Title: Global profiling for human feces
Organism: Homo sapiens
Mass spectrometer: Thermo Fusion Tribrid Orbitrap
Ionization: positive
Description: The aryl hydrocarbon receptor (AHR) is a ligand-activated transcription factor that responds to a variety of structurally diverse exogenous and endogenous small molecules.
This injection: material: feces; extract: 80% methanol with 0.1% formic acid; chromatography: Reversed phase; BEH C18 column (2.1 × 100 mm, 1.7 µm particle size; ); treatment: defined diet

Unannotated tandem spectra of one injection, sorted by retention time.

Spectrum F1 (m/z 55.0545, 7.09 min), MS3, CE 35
**VERY STRONG [>50%]** 51.149	51.458	53.312

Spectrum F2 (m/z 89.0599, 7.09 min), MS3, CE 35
**VERY STRONG [>50%]** 79.738	80.290	85.544

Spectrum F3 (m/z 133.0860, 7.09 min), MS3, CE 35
**VERY STRONG [>50%]** 83.606	89.060	103.460

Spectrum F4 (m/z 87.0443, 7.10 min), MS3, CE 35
**VERY STRONG [>50%]** 50.289	51.238	51.319	51.414	51.648	52.927	53.948	55.636	57.287	58.325	58.806	59.623	60.456	60.800	64.896	66.628	71.151	82.641

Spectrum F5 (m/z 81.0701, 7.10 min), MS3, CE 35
**VERY STRONG [>50%]** 53.039	79.055	81.071

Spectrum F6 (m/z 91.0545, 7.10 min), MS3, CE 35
**MEDIUM [4-15%]** 58.643
**VERY STRONG [>50%]** 65.039	91.055

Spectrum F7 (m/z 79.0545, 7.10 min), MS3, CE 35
**STRONG [15-50%]** 51.023	51.320	67.699	79.055
**VERY STRONG [>50%]** 77.039

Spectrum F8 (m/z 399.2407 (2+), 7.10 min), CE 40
**MEDIUM [4-15%]** 57.034	73.029	87.044	99.044	101.060	145.086	177.113
**STRONG [15-50%]** 133.086
**VERY STRONG [>50%]** 89.060

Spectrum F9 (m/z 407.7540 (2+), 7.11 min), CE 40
**MEDIUM [4-15%]** 57.034	73.029	87.044	101.060	145.086	177.112
**STRONG [15-50%]** 133.086
**VERY STRONG [>50%]** 89.060

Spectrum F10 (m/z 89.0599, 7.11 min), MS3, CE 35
**VERY STRONG [>50%]** 59.934	60.092	67.394	71.079	71.313	73.710	74.623	77.997	83.228

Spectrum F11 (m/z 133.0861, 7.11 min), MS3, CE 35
**VERY STRONG [>50%]** 58.121	58.287	66.549	66.716	70.681	70.946	73.074	73.211	73.289	73.442	74.054	79.703	82.153	82.283	87.538	90.126	95.290	103.650	105.308	107.013	118.518	125.160

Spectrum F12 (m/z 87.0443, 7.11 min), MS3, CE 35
**VERY STRONG [>50%]** 70.757	77.082

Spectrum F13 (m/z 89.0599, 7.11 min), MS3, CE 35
**VERY STRONG [>50%]** 62.881	69.415	70.113	74.905

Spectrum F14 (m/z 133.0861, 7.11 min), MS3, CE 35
**VERY STRONG [>50%]** 55.830	61.491	62.513	63.727	67.377	68.538	68.914	70.363	71.276	74.127	74.139	91.152	92.781	98.567	99.922	104.210	115.377	120.745

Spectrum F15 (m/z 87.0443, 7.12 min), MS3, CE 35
**VERY STRONG [>50%]** 50.755	51.433	51.538	52.081	52.686	52.761	52.975	55.212	58.976	59.787	60.142	62.737	65.254	68.061	77.979	79.949	82.979

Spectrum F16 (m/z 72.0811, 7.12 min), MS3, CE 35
**MEDIUM [4-15%]** 56.050	58.570
**STRONG [15-50%]** 55.055	57.058	70.066
**VERY STRONG [>50%]** 72.081

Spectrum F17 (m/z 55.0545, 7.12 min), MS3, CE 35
**VERY STRONG [>50%]** 53.528

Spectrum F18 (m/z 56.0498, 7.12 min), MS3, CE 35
**STRONG [15-50%]** 51.230	51.634	51.758	52.372	52.774	52.911	53.335	54.400
**VERY STRONG [>50%]** 56.050

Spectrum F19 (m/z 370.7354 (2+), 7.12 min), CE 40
**MEDIUM [4-15%]** 58.042	80.055	87.044	102.068	177.112
**STRONG [15-50%]** 73.029	133.086
**VERY STRONG [>50%]** 89.060

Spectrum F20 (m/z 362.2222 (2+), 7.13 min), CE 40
**MEDIUM [4-15%]** 58.042	80.055	87.044	102.068	177.112
**STRONG [15-50%]** 133.086
**VERY STRONG [>50%]** 73.029	89.060

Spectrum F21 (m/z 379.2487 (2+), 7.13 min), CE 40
**MEDIUM [4-15%]** 58.042	80.055	87.044	102.068	124.081	177.112
**STRONG [15-50%]** 73.029	133.086
**VERY STRONG [>50%]** 89.060

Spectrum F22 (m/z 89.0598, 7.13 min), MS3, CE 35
**VERY STRONG [>50%]** 59.125	62.783	67.233	68.896	69.941	71.987	74.604	76.425	82.397	82.652	83.673	85.114	85.138	85.516	86.215

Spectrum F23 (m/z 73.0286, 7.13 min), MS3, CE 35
**VERY STRONG [>50%]** 73.029

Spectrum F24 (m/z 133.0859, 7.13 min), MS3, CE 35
**VERY STRONG [>50%]** 74.308	111.618

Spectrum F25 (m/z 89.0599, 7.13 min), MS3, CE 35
**VERY STRONG [>50%]** 71.283	71.561	74.046	74.922	75.352	78.750	85.933	86.246	86.604

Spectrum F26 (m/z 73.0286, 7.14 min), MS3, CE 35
**STRONG [15-50%]** 57.258	58.222	60.179	60.499	64.156	68.707	70.407
**VERY STRONG [>50%]** 73.029

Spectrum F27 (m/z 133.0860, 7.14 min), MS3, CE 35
**VERY STRONG [>50%]** 63.486	73.471	125.813

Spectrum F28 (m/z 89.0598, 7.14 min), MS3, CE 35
**VERY STRONG [>50%]** 61.239	65.246	67.224	68.756	68.850	76.373	83.160	83.693	84.784

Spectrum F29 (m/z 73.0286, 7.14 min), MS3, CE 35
**MEDIUM [4-15%]** 57.580	59.033	65.783	68.763	69.951
**VERY STRONG [>50%]** 73.029

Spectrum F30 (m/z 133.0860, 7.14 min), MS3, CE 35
**STRONG [15-50%]** 61.352	63.789	71.850	79.090	81.344	83.426	91.051	91.718	117.511
**VERY STRONG [>50%]** 60.099	78.065	83.539	89.059	99.804	99.837	101.526	105.801	111.737	113.984	124.484	127.518

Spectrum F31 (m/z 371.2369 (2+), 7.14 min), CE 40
**MEDIUM [4-15%]** 58.042	80.055	87.044	90.063	102.068	177.112	178.279
**STRONG [15-50%]** 73.029	133.086
**VERY STRONG [>50%]** 89.060

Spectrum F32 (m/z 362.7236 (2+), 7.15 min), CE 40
**MEDIUM [4-15%]** 58.042	71.050	80.055	87.044	90.063	102.068	177.113	178.272
**STRONG [15-50%]** 133.086
**VERY STRONG [>50%]** 73.029	89.060

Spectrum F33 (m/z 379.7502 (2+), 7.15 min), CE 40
**MEDIUM [4-15%]** 58.042	80.055	87.044	90.063	102.068	177.112
**STRONG [15-50%]** 73.029	133.086
**VERY STRONG [>50%]** 89.060

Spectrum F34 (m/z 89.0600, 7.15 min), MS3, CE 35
**VERY STRONG [>50%]** 62.599	62.657	69.865	71.537	72.644	79.623	80.131	80.430	80.769	81.779	83.648	83.930	86.193	86.731

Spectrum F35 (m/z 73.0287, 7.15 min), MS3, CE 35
**VERY STRONG [>50%]** 73.029

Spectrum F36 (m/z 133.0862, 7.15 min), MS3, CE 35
**VERY STRONG [>50%]** 61.027	111.861	117.881	122.944

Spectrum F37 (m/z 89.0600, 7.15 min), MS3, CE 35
**VERY STRONG [>50%]** 63.649

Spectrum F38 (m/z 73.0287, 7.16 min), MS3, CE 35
**STRONG [15-50%]** 55.575	56.484	57.641	57.805	60.367	61.289	61.447	65.314	67.714	69.229	71.030
**VERY STRONG [>50%]** 73.029

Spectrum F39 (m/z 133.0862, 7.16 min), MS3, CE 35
**VERY STRONG [>50%]** 52.025	54.256	54.901	56.171	61.188	66.798	68.964	69.347	70.560	73.426	84.368	85.933	86.551	88.929	91.612	95.966	97.320	97.585	102.386	103.787	111.209	127.854

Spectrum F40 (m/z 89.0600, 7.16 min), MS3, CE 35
**VERY STRONG [>50%]** 58.890	60.960	71.274	71.446	76.421	77.804	79.397	80.015	80.429	81.738

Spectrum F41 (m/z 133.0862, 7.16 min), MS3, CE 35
**VERY STRONG [>50%]** 54.892	55.766	63.753	107.574

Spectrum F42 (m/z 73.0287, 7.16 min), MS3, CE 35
**STRONG [15-50%]** 64.037	67.460
**VERY STRONG [>50%]** 73.029

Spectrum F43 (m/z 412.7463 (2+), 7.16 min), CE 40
**MEDIUM [4-15%]** 73.029	83.049	111.044	155.070
**STRONG [15-50%]** 69.034	87.044	99.044	133.086
**VERY STRONG [>50%]** 89.060

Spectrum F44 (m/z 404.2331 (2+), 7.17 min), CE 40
**MEDIUM [4-15%]** 73.029	111.044	122.065	155.070
**STRONG [15-50%]** 69.034	83.049	87.044	99.044	133.086
**VERY STRONG [>50%]** 89.060

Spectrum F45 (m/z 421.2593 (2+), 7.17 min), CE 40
**MEDIUM [4-15%]** 73.029	83.049	111.044	155.070	177.112
**STRONG [15-50%]** 69.034	87.044	99.044	133.086
**VERY STRONG [>50%]** 89.060

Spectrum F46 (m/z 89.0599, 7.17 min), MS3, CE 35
**VERY STRONG [>50%]** 69.816	69.948	70.724	73.273	76.464	76.792	82.173	83.197

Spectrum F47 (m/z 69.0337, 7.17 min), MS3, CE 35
**MEDIUM [4-15%]** 66.616
**VERY STRONG [>50%]** 69.034

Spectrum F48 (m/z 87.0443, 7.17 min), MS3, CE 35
**VERY STRONG [>50%]** 76.767	87.045

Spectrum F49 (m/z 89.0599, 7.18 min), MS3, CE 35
**VERY STRONG [>50%]** 73.508	75.374	77.891	79.538	81.591	82.819	86.619

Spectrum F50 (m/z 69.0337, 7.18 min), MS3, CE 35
**STRONG [15-50%]** 50.738	51.402	53.987
**VERY STRONG [>50%]** 69.034

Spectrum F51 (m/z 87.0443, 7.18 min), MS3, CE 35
**VERY STRONG [>50%]** 51.137	71.192

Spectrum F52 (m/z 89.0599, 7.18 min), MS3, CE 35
**VERY STRONG [>50%]** 72.338	73.581	76.604	80.105	81.166	81.741

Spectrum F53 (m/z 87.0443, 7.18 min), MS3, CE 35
**VERY STRONG [>50%]** 71.345	74.176

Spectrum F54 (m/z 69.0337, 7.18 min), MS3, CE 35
**MEDIUM [4-15%]** 50.216	50.285	50.830	53.148	55.695	56.757	59.049	59.421	63.969	64.135	64.257	65.996	67.148
**VERY STRONG [>50%]** 69.034

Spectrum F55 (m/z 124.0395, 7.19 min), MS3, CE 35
**MEDIUM [4-15%]** 52.036	52.238	96.044	98.609
**STRONG [15-50%]** 78.034	80.050
**VERY STRONG [>50%]** 124.039

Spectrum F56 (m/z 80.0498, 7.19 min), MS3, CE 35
**WEAK [<4%]** 72.632
**STRONG [15-50%]** 53.039
**VERY STRONG [>50%]** 80.050

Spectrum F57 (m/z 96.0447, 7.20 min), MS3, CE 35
**WEAK [<4%]** 53.741
**MEDIUM [4-15%]** 53.761	68.049
**STRONG [15-50%]** 78.034
**VERY STRONG [>50%]** 96.045

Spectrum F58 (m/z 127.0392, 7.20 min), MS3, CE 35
**MEDIUM [4-15%]** 53.039	109.029
**VERY STRONG [>50%]** 127.039

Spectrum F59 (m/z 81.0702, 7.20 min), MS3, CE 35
**STRONG [15-50%]** 54.263	78.499
**VERY STRONG [>50%]** 53.039	79.054	81.070

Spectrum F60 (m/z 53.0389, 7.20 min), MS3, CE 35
**STRONG [15-50%]** 53.039
**VERY STRONG [>50%]** 51.024
